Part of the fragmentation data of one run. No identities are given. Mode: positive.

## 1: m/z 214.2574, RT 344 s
214.256 999
150.067 128
149.064 70
106.040 270
105.036 181

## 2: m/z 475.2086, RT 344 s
475.215 229
415.194 205
361.133 166
355.176 230
261.114 154
257.106 162
163.079 999
149.061 291
149.024 224
105.036 364

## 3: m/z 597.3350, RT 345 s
597.335 999
595.350 89
438.224 22
437.222 85
410.232 46
409.226 219
387.247 31
227.133 59
211.099 57
189.117 38

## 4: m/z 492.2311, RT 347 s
490.357 92
375.149 267
277.074 498
233.082 88
164.082 99
163.079 999
149.065 140
149.025 329
129.055 223
105.035 322

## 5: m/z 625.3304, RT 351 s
625.330 999
623.042 235
622.039 867
558.027 37
540.014 110
477.996 45
438.228 64
437.223 279
227.131 66
211.098 79

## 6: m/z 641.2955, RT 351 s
641.296 999
472.204 103
471.199 445
454.191 204
453.187 824
415.170 138
301.101 98
263.085 238
245.073 132
227.132 584

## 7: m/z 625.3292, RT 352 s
625.330 195
623.041 249
622.039 999
558.024 38
540.014 125
477.996 38
437.220 35
393.978 30

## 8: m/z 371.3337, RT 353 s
369.270 82
358.202 193
343.178 105
269.273 183
268.268 999
113.099 32
105.036 60
93.072 31

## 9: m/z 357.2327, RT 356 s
355.289 88
179.073 660
175.100 65
163.078 999
157.089 61
121.031 756
111.083 63
105.036 792
95.052 95
83.087 137

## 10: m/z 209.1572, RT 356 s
209.157 183
194.131 91
179.109 90
149.062 512
121.105 30
106.039 42
105.036 999
95.050 110
77.042 52

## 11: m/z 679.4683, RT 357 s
679.469 999
677.448 32
367.212 42
366.145 69
365.235 26
365.141 334
363.126 42
338.113 44
337.110 154
335.225 35

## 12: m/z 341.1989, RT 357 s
341.202 118
164.084 62
163.078 984
161.061 47
155.110 55
137.098 94
109.069 37
106.040 60
105.035 999
95.086 66

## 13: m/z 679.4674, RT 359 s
679.467 619
367.216 44
367.143 49
366.143 272
365.234 110
365.198 61
365.140 999
363.125 31
338.110 110
337.109 594

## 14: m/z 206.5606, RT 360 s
197.016 604
179.004 323
168.997 163
160.995 132
150.986 274
149.063 67
106.039 60
105.036 999
95.051 301
77.041 76

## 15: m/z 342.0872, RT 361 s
283.030 228
239.004 204
212.987 184
195.013 106
168.996 86
163.078 79
150.986 190
149.062 658
106.039 79
105.035 999

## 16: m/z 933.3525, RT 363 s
638.246 41
637.243 116
621.234 112
620.235 353
619.232 999
469.053 90

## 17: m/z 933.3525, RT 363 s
638.247 40
637.244 122
621.235 113
620.236 362
619.233 999
469.053 87

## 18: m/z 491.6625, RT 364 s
476.115 86
475.113 305
389.096 96
371.085 132
335.104 120
334.101 999
285.069 101
215.026 120
149.062 651
105.035 422

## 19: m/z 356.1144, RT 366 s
311.086 52
215.026 101
197.017 56
150.066 39
149.062 999
105.035 421

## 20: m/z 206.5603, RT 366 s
197.015 448
179.004 350
168.998 98
160.995 219
150.987 307
106.038 86
105.036 999
95.051 229
77.041 153
56.968 55

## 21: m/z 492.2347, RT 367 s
475.113 270
389.095 99
371.085 122
335.104 102
334.101 999
285.070 96
215.026 116
184.076 76
149.062 642
105.035 412

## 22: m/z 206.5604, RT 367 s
197.015 602
179.004 445
168.999 139
160.994 179
150.986 252
117.005 109
106.040 61
105.037 999
95.051 332
77.041 183

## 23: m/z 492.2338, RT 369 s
476.118 85
475.113 291
389.096 102
371.086 132
335.103 105
334.101 999
285.069 96
215.026 137
149.062 712
105.035 434

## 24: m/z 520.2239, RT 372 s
337.132 44
193.088 83
184.076 444
150.066 99
149.062 999
105.035 128

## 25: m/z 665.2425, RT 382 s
353.130 31
352.128 244
351.124 999
338.112 101
337.108 540

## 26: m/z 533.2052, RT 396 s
521.152 130
504.145 343
503.141 999
399.115 102
363.134 116
362.130 907
215.025 106
164.081 95
163.077 722
105.035 827

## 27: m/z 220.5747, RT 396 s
215.025 844
209.027 110
197.014 575
179.004 273
168.997 302
160.993 143
150.985 548
105.035 999
95.051 134
77.041 123

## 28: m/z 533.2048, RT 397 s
521.151 120
504.145 317
503.141 952
399.114 106
363.134 90
362.131 698
215.025 135
163.077 733
106.038 80
105.035 999

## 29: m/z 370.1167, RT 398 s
253.016 166
235.005 51
209.028 92
164.078 44
163.077 422
150.984 67
148.989 36
106.037 89
105.035 999
95.051 62

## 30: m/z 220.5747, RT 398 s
215.025 999
197.014 547
179.002 305
168.996 287
160.992 209
151.986 125
150.986 626
105.035 780
95.051 178
77.040 160

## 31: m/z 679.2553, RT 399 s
676.908 51
676.407 66
366.141 136
365.138 635
339.113 33
338.110 194
337.107 999

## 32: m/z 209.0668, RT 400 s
198.010 33
179.004 41
152.062 51
150.068 32
149.061 354
106.038 60
105.035 999
95.051 118
77.040 84

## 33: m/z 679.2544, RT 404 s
367.145 38
366.142 239
365.138 999
355.216 30
338.109 100
337.208 73
337.107 489
335.221 104

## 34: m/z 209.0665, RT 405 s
197.013 352
179.005 151
160.994 70
150.063 46
149.062 230
106.038 37
105.035 999
95.050 136
77.039 129

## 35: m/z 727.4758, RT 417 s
725.446 202
724.944 376
724.441 451
291.238 409
247.211 543
177.116 459
133.089 999
124.084 206
121.068 276
89.062 511

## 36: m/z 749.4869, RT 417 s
747.463 238
746.959 456
746.455 564
291.238 434
247.211 529
177.116 500
133.089 999
124.084 193
121.068 234
89.062 429

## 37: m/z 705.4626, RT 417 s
702.931 464
702.427 575
365.143 431
291.238 429
247.211 534
177.116 434
133.089 999
124.084 239
121.068 325
89.062 468

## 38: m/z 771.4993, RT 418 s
769.477 371
768.973 618
768.468 660
291.238 492
247.211 585
177.116 537
144.081 251
133.089 999
121.067 237
89.062 490

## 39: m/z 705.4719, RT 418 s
703.443 308
702.941 598
702.439 755
365.150 244
291.242 433
247.215 574
177.119 447
133.091 999
121.070 362
89.064 561

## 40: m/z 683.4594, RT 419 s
681.428 309
680.927 618
680.425 836
291.242 383
247.215 643
177.119 452
133.091 999
124.086 260
121.070 359
89.063 489

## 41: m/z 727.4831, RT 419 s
725.456 370
724.957 735
724.453 922
291.243 491
247.215 613
177.119 525
144.083 204
133.091 999
121.069 293
89.064 497

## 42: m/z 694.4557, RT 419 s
495.275 220
451.246 321
407.218 275
291.243 549
247.215 709
177.119 522
144.083 246
133.091 999
121.069 269
89.063 616

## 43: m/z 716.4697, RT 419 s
451.246 256
407.218 237
291.243 508
247.215 634
177.119 529
147.086 217
144.083 233
133.091 999
121.069 220
89.063 521

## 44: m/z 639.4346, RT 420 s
637.404 352
636.903 680
636.400 999
291.244 316
247.216 487
177.120 351
165.098 188
133.092 802
121.070 410
89.064 505

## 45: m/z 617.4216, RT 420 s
615.389 299
614.888 664
614.386 999
291.245 294
247.216 517
177.120 363
165.098 217
133.092 834
121.070 404
89.064 463

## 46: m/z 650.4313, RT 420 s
495.276 229
451.248 369
407.220 327
291.244 508
247.216 726
177.120 468
144.083 211
133.092 999
121.070 382
89.064 575

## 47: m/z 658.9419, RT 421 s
451.249 191
291.243 428
247.216 632
177.120 485
165.099 192
147.087 201
144.083 267
133.092 999
121.070 395
89.064 600

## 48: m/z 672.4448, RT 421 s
451.249 291
407.220 230
291.244 375
247.215 559
177.120 449
147.086 195
144.083 201
133.091 999
121.070 281
89.064 602

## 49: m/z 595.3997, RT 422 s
593.375 324
592.873 662
592.371 999
291.243 191
247.216 419
177.119 254
165.098 162
133.092 615
121.070 372
89.064 390

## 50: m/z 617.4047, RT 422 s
615.388 334
614.887 716
614.385 999
291.243 220
247.216 359
177.119 274
165.098 154
133.091 577
121.070 272
89.064 361

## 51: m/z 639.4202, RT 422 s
637.403 359
636.901 667
636.399 999
291.243 270
247.215 428
177.119 367
144.083 217
133.092 718
121.070 316
89.064 422

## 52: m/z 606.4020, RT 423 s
451.246 350
407.219 285
365.149 227
291.243 417
247.215 692
177.120 487
165.097 234
133.091 999
121.070 404
89.064 629

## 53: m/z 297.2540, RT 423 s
170.133 101
169.129 999
155.150 261
135.122 135
109.106 208
107.090 116
95.090 337
93.074 107
81.074 297
79.058 74

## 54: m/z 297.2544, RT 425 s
251.247 175
184.149 110
183.146 999
169.166 340
169.129 102
135.123 80
109.106 122
95.090 247
93.074 69
81.074 128

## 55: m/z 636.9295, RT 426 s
633.444 222
338.121 231
337.118 537
291.245 403
247.216 478
177.119 430
166.097 225
133.092 999
121.070 349
89.064 377

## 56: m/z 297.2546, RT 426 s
251.247 149
184.149 120
183.146 999
169.166 326
153.134 147
135.122 113
121.106 96
109.106 161
95.090 282
81.074 166

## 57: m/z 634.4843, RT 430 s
617.460 186
337.123 516
291.248 692
247.219 667
177.122 392
165.101 297
147.089 251
133.094 999
121.072 301
89.065 538

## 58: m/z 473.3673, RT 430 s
473.370 999
471.316 14
427.344 23
381.335 19
239.068 14
221.056 23
177.121 16
133.094 45
121.110 11
89.064 38

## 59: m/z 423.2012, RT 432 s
423.201 999
421.307 61
420.302 322
371.232 47
353.219 25
302.160 63
301.158 346
181.000 29
163.084 17
163.061 27

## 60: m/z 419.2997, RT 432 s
419.300 999
371.228 20
353.221 16
301.157 37
293.151 37
164.089 15
163.084 140
142.067 11
106.043 9
105.040 72

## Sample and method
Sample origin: Homo sapiens
Acquired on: maXis
Preparation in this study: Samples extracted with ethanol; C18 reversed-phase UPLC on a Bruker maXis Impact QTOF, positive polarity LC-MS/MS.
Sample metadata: method: C18 RP-UPLC maXis Impact positive mode; clinical group: healthy late preterm infant; material: oral cavity swab
Repository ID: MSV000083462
